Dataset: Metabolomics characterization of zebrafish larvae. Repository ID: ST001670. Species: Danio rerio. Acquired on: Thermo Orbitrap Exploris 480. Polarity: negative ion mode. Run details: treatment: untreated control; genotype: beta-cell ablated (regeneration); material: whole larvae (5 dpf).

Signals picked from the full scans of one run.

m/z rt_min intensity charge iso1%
93.021 10.35 1.1e5 - -
93.009 10.40 1.7e5 - -
121.030 10.43 1.8e5 1 7
112.986 10.43 1.3e5 - -
93.021 10.43 9.3e4 - -
75.009 10.49 1.8e5 - -
98.025 10.49 1.2e5 - -
112.986 10.51 1.3e5 - -
116.929 10.56 3.0e5 - -
94.981 10.59 2.5e5 - -
158.989 10.59 9.1e4 - -
109.986 10.59 5.8e4 - -
243.075 10.60 1.1e5 - -
133.014 10.62 6.1e5 - -
124.002 10.62 3.1e5 1 4
227.101 10.62 2.6e5 1 12
137.028 10.62 1.7e5 - -
147.030 10.62 9.9e4 - -
252.988 10.62 7.6e4 - -
152.115 10.62 6.0e4 - -
112.986 10.63 3.6e5 - -
179.038 10.63 3.0e5 1 9
152.109 10.63 2.5e5 - -
213.086 10.63 8.8e4 - -
313.186 10.63 5.4e4 - -
94.981 10.64 2.4e5 - -
120.032 10.64 2.1e5 - -
179.056 10.64 1.1e5 - -
103.015 10.64 1.1e5 - -
119.017 10.64 1.0e5 - -
319.064 10.64 9.6e4 - -
241.086 10.64 7.5e4 - -
171.030 10.64 5.9e4 - -
251.090 10.64 5.5e4 - -
127.001 10.65 5.0e5 - -
85.004 10.65 4.7e5 - -
265.075 10.65 2.0e5 - -
142.975 10.65 1.9e5 - -
174.947 10.65 1.6e5 - -
235.116 10.65 1.1e5 - -
78.959 10.65 7.6e4 - -
243.062 10.66 1.0e5 - -
505.988 10.66 8.7e4 - -
270.003 10.67 1.6e5 1 18
99.006 10.67 1.2e5 - -
85.004 10.71 5.6e5 - -
121.030 10.71 3.1e5 - -
117.046 10.71 1.0e5 - -
129.056 10.71 7.6e4 - -
227.005 10.74 1.5e5 - -
156.997 10.74 1.2e5 - -
134.047 10.74 1.1e5 - -
74.025 10.74 9.1e4 - -
85.030 10.74 7.2e4 - -
323.146 10.74 6.5e4 - -
202.091 10.74 6.1e4 - -
129.019 10.74 5.5e4 - -
183.113 10.76 2.9e5 - -
131.083 10.76 1.6e5 - -
187.120 10.76 1.6e5 - -
112.986 10.77 3.6e5 - -
196.994 10.77 3.5e5 - -
166.984 10.77 2.6e5 - -
140.986 10.77 2.1e5 - -
97.041 10.77 7.6e4 - -
124.002 10.78 2.4e5 - -
87.009 10.78 1.0e5 - -
255.108 10.79 9.8e4 - -
182.032 10.79 7.5e4 - -
191.020 10.80 3.4e5 - -
232.925 10.81 1.5e5 - -
154.947 10.81 1.4e5 - -
151.040 10.81 7.2e4 - -
111.020 10.83 6.6e4 - -
121.029 10.84 3.6e5 - -
117.046 10.84 1.3e5 - -
113.024 10.84 5.4e4 - -
101.024 10.85 1.9e5 - -
112.052 10.85 1.6e5 - -
89.024 10.85 1.6e5 - -
112.986 10.87 4.1e5 - -
221.031 10.87 6.4e4 - -
185.028 10.89 3.8e5 - -
232.979 10.89 2.3e5 - -
120.032 10.89 2.2e5 1 8
173.958 10.89 1.2e5 - -
156.001 10.89 1.0e5 - -
112.986 10.92 3.5e5 - -
115.040 10.93 1.6e5 - -
165.041 10.93 5.7e4 - -
126.965 10.96 4.7e5 - -
89.024 10.96 1.4e5 - -
202.090 10.97 5.9e4 - -
129.056 10.98 8.9e4 - -
85.004 11.00 5.2e5 - -
112.986 11.01 3.5e5 - -
174.954 11.03 9.1e4 - -
96.009 11.03 6.2e4 - -
250.982 11.03 5.5e4 - -
94.981 11.04 2.0e5 - -
314.930 11.04 6.4e4 - -
85.004 11.10 4.4e5 - -
218.964 11.10 5.7e4 - -
93.021 11.11 1.3e5 - -
130.087 11.12 6.3e4 - -
80.002 11.15 6.4e4 - -
236.953 11.19 3.6e5 - -
95.025 11.19 9.1e4 - -
202.091 11.19 7.6e4 - -
116.929 11.22 5.8e5 - -
101.024 11.23 1.7e5 - -
96.970 11.24 5.4e5 - -
126.965 11.24 4.7e5 - -
272.883 11.24 3.1e5 - -
120.032 11.28 2.4e5 - -
210.932 11.28 8.4e4 - -
208.935 11.29 1.8e5 - -
273.883 11.29 7.4e4 - -
88.004 11.35 8.0e4 - -
120.032 11.36 1.9e5 - -
202.091 11.45 6.4e4 - -
85.004 11.46 4.6e5 - -
121.030 11.46 2.9e5 - -
202.090 11.51 6.3e4 - -
237.953 11.52 6.1e4 - -
112.986 11.56 3.5e5 - -
74.025 11.56 7.8e4 - -
116.929 11.58 5.3e5 - -
85.004 11.60 5.3e5 1 2
120.032 11.60 2.2e5 - -
182.989 11.60 1.4e5 - -
305.024 11.62 6.1e4 - -
97.041 11.65 7.9e4 - -
202.090 11.69 7.4e4 - -
85.004 11.70 4.0e5 - -
103.015 11.70 1.0e5 - -
202.091 11.73 7.4e4 - -
112.986 11.76 3.5e5 - -
157.123 11.76 7.9e4 - -
120.032 11.78 2.3e5 - -
94.981 11.78 1.8e5 - -
93.021 11.78 1.3e5 - -
117.929 11.78 7.6e4 - -
97.041 11.80 9.6e4 - -
101.024 11.81 1.7e5 - -
121.030 11.82 3.5e5 - -
91.004 11.82 7.6e4 - -
202.066 11.82 7.1e4 - -
255.233 11.85 2.6e5 1 19
85.004 11.87 4.7e5 - -
112.986 11.89 3.4e5 - -
192.911 11.91 8.0e4 - -
116.929 11.94 5.9e5 - -
196.903 11.99 8.2e4 - -
195.906 12.00 2.5e5 - -
120.032 12.00 2.2e5 - -
112.986 12.01 3.3e5 - -
283.264 12.01 1.4e5 - -
97.041 12.01 9.2e4 - -
202.090 12.04 6.0e4 - -
120.032 12.05 2.1e5 - -
96.976 12.06 6.0e4 - -
121.029 12.10 3.4e5 - -
115.040 12.10 1.6e5 - -
223.020 12.10 1.0e5 - -
116.929 12.11 4.9e5 - -
174.992 12.12 9.0e4 - -
121.030 12.13 3.0e5 - -
98.972 12.13 6.7e4 - -
85.004 12.16 4.5e5 - -
127.001 12.18 5.5e5 1 5
112.986 12.18 2.9e5 - -
89.024 12.18 1.8e5 - -
105.019 12.18 1.3e5 - -
101.024 12.19 1.9e5 - -
83.025 12.19 1.2e5 - -
157.087 12.19 1.1e5 - -
215.960 12.19 1.0e5 - -
97.041 12.19 9.1e4 - -
96.970 12.22 5.2e5 - -
143.916 12.23 1.7e5 - -
299.006 12.23 8.9e4 - -
142.020 12.23 8.7e4 - -
120.032 12.25 2.4e5 - -
117.046 12.27 1.2e5 - -
97.041 12.27 8.1e4 - -
185.118 12.27 5.4e4 - -
185.043 12.29 7.1e4 - -
115.040 12.32 1.6e5 - -
74.025 12.32 7.4e4 - -
176.936 12.33 2.7e5 - -
154.062 12.35 7.4e4 - -
120.032 12.39 2.2e5 - -
202.091 12.40 6.6e4 - -
116.929 12.41 2.8e5 - -
103.015 12.41 7.6e4 - -
101.024 12.43 1.9e5 - -
105.019 12.43 1.2e5 - -
97.041 12.43 8.2e4 - -
85.004 12.44 3.3e5 - -
96.970 12.45 4.7e5 - -
232.976 12.46 1.2e5 - -
156.895 12.50 1.4e5 - -
220.996 12.50 5.5e4 - -
202.091 12.51 7.1e4 - -
116.929 12.53 2.7e5 - -
112.986 12.53 2.6e5 - -
98.025 12.54 5.5e4 - -
171.103 12.56 1.1e5 - -
101.024 12.58 1.8e5 - -
120.032 12.59 2.0e5 1 6
240.871 12.60 5.7e5 - -
238.870 12.60 4.2e5 - -
237.871 12.60 3.9e5 - -
239.871 12.60 2.7e5 - -
162.893 12.60 2.5e5 - -
236.870 12.60 2.4e5 - -
242.873 12.60 2.4e5 - -
160.893 12.60 1.6e5 - -
164.895 12.60 1.0e5 - -
112.986 12.61 2.9e5 - -
234.976 12.61 5.4e4 - -
202.987 12.66 4.6e5 - -
96.970 12.66 4.2e5 - -
116.929 12.66 3.8e5 - -
126.965 12.66 3.3e5 - -
85.004 12.66 2.8e5 - -
202.090 12.67 7.3e4 - -
169.995 12.70 7.8e4 - -
159.894 12.73 1.4e5 - -
116.929 12.76 4.1e5 - -
234.872 12.76 3.7e5 - -
161.894 12.76 1.0e5 - -
158.893 12.76 9.7e4 - -
185.011 12.76 6.0e4 - -
135.042 12.76 5.5e4 - -
236.992 12.77 8.9e4 - -
135.045 12.77 8.2e4 - -
112.986 12.78 2.9e5 - -
202.026 12.78 2.2e5 - -
96.970 12.80 3.9e5 - -
184.010 12.81 4.8e5 - -
120.032 12.82 2.4e5 - -
192.911 12.82 7.3e4 - -
74.025 12.83 7.4e4 - -
101.024 12.89 1.7e5 - -
185.963 12.89 9.5e4 - -
105.019 12.91 1.2e5 - -
91.004 12.91 7.7e4 - -
186.008 12.91 7.4e4 - -
126.965 12.92 3.2e5 - -
203.023 12.92 2.5e5 - -
187.010 12.93 3.9e5 - -
74.025 12.93 6.8e4 - -
189.008 12.93 6.4e4 - -
143.071 12.93 5.9e4 - -
162.982 12.94 7.6e4 - -
99.009 12.94 5.7e4 - -
272.883 12.97 2.2e5 - -
236.953 12.98 2.3e5 - -
195.906 12.98 2.2e5 - -
196.903 12.98 7.4e4 - -
158.939 12.99 1.3e5 - -
120.032 13.05 1.8e5 - -
126.965 13.08 3.3e5 - -
120.032 13.08 1.7e5 - -
93.021 13.23 9.1e4 1 7
126.965 13.36 4.1e5 - -
120.032 13.36 2.3e5 - -
93.021 13.36 1.3e5 - -
93.021 13.44 1.3e5 1 4
202.069 13.47 6.8e4 - -
93.021 13.52 1.1e5 - -
126.965 13.54 4.3e5 - -
120.032 13.76 2.3e5 - -
93.021 13.76 1.4e5 - -
126.965 13.84 4.5e5 - -
120.032 13.84 2.1e5 - -
126.965 13.93 5.1e5 - -
120.032 13.93 2.1e5 - -
93.021 13.93 1.2e5 - -
93.021 13.99 9.4e4 - -
93.021 14.09 9.9e4 - -
93.021 14.20 9.9e4 - -
126.965 14.31 4.3e5 - -
120.032 14.31 1.8e5 - -
93.021 14.36 1.0e5 - -
126.965 14.45 4.3e5 - -
120.032 14.53 2.0e5 - -
93.021 14.53 9.5e4 - -
120.032 14.77 2.3e5 - -
93.021 14.77 1.1e5 - -
126.965 14.92 5.5e5 - -
120.032 14.94 2.5e5 - -
93.021 14.94 1.2e5 - -
126.965 15.02 5.4e5 - -
120.032 15.02 2.1e5 - -
126.965 15.27 5.2e5 - -
120.032 15.34 2.3e5 - -
126.965 15.36 5.1e5 - -
93.021 15.36 1.0e5 - -
126.965 15.41 4.8e5 - -
120.032 15.61 2.2e5 - -
93.021 15.61 1.1e5 - -
126.965 15.68 5.8e5 - -
126.965 15.93 5.8e5 - -
120.032 15.93 2.1e5 - -
80.002 15.93 6.2e4 - -
126.965 16.01 5.9e5 - -
120.032 16.01 2.4e5 - -
126.965 16.10 5.1e5 - -
93.021 16.18 1.0e5 - -
120.032 16.27 2.0e5 - -
80.002 16.27 5.8e4 - -
126.965 16.35 6.0e5 - -
120.032 16.35 2.2e5 - -
126.965 16.41 5.2e5 - -
126.965 16.52 5.6e5 - -
126.965 16.69 5.2e5 - -
120.032 16.69 1.8e5 - -
93.021 16.69 9.6e4 - -
120.032 16.73 1.7e5 - -
120.032 16.92 2.3e5 - -
126.965 16.93 5.1e5 - -
93.021 16.97 7.1e4 - -
